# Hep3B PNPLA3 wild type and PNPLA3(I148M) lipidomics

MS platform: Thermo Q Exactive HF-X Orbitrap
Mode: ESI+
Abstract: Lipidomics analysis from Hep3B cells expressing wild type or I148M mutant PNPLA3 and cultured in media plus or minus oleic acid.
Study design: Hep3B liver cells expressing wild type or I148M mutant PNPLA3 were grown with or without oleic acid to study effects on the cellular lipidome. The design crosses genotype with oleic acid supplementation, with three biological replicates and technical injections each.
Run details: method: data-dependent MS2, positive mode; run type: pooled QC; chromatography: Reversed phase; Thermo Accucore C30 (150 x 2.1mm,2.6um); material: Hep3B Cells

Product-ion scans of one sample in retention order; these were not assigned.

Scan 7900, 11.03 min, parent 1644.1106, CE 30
1319.5447 : 3; 720.7172 : 3; 720.6456 : 7; 490.9342 : 3; 330.5744 : 3; 302.8188 : 3; 302.8023 : 11; 302.7787 : 11; 225.6979 : 3; 185.0767 : 8; 184.0731 : 100; 180.3971 : 2; 163.8123 : 2; 136.7495 : 2; 124.9998 : 3

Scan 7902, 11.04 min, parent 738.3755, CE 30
302.7934 : 7; 184.0731 : 100; 86.0968 : 3

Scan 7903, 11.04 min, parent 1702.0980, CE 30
1327.2693 : 12; 1049.9852 : 13; 873.1471 : 13; 702.5086 : 19; 650.5213 : 86; 649.5178 : 100; 606.2117 : 12; 497.7634 : 12; 466.5777 : 11; 302.7976 : 44; 291.3542 : 11; 213.7176 : 11; 184.0724 : 10; 161.7409 : 10; 133.1009 : 13; 129.0698 : 12; 119.0854 : 11; 117.0700 : 16

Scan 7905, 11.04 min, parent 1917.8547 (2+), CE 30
1703.8160 : 12; 1483.6562 : 13; 754.5321 : 13; 733.5555 : 32; 732.5522 : 100; 702.2534 : 15; 685.6625 : 11; 650.5186 : 24; 649.5181 : 63; 587.6564 : 10; 419.9940 : 10; 302.8007 : 26; 302.7799 : 20; 290.3113 : 9; 278.8300 : 9

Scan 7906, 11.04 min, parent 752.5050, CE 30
586.8627 : 20; 478.3296 : 19; 465.2427 : 22; 327.2893 : 30; 302.8010 : 45; 302.7806 : 39; 217.9727 : 23; 184.0728 : 100; 169.0599 : 19; 165.8459 : 16; 135.1181 : 18; 116.0647 : 18; 110.9157 : 16; 86.0968 : 18; 69.0028 : 18; 65.0142 : 16; 60.0683 : 17; 56.9694 : 16

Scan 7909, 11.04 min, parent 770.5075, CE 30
718.1707 : 2; 302.7853 : 5; 184.0731 : 100; 162.9553 : 5; 86.0968 : 7

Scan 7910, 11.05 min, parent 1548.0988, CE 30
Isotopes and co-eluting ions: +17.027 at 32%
185.0766 : 6; 184.0731 : 100; 124.9998 : 3

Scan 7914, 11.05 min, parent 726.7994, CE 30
647.5609 : 30; 521.7011 : 26; 465.7553 : 30; 391.2722 : 29; 302.8069 : 26; 302.7896 : 100; 255.1009 : 27; 123.1498 : 25; 95.0846 : 24

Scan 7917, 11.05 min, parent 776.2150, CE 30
702.8725 : 11; 553.3572 : 10; 537.9228 : 9; 409.0896 : 9; 384.3993 : 9; 382.3374 : 10; 315.7006 : 9; 302.7898 : 46; 265.0799 : 9; 184.0730 : 100; 110.0690 : 8; 99.8515 : 8

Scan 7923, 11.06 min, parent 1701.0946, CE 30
1058.9446 : 6; 988.6083 : 4; 764.6283 : 5; 682.3391 : 4; 649.5174 : 100; 406.2026 : 5; 354.2785 : 7; 339.2896 : 9; 302.7945 : 24; 265.2529 : 6; 145.1010 : 8; 135.1168 : 6; 133.1009 : 5; 131.0853 : 7; 125.8504 : 5; 121.1014 : 9; 119.0852 : 4; 117.0697 : 6

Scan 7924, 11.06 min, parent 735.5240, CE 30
187.0808 : 4; 186.0773 : 25; 185.0765 : 36; 184.0730 : 100; 86.0968 : 5

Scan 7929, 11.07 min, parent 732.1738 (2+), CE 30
302.7899 : 2; 184.0731 : 100
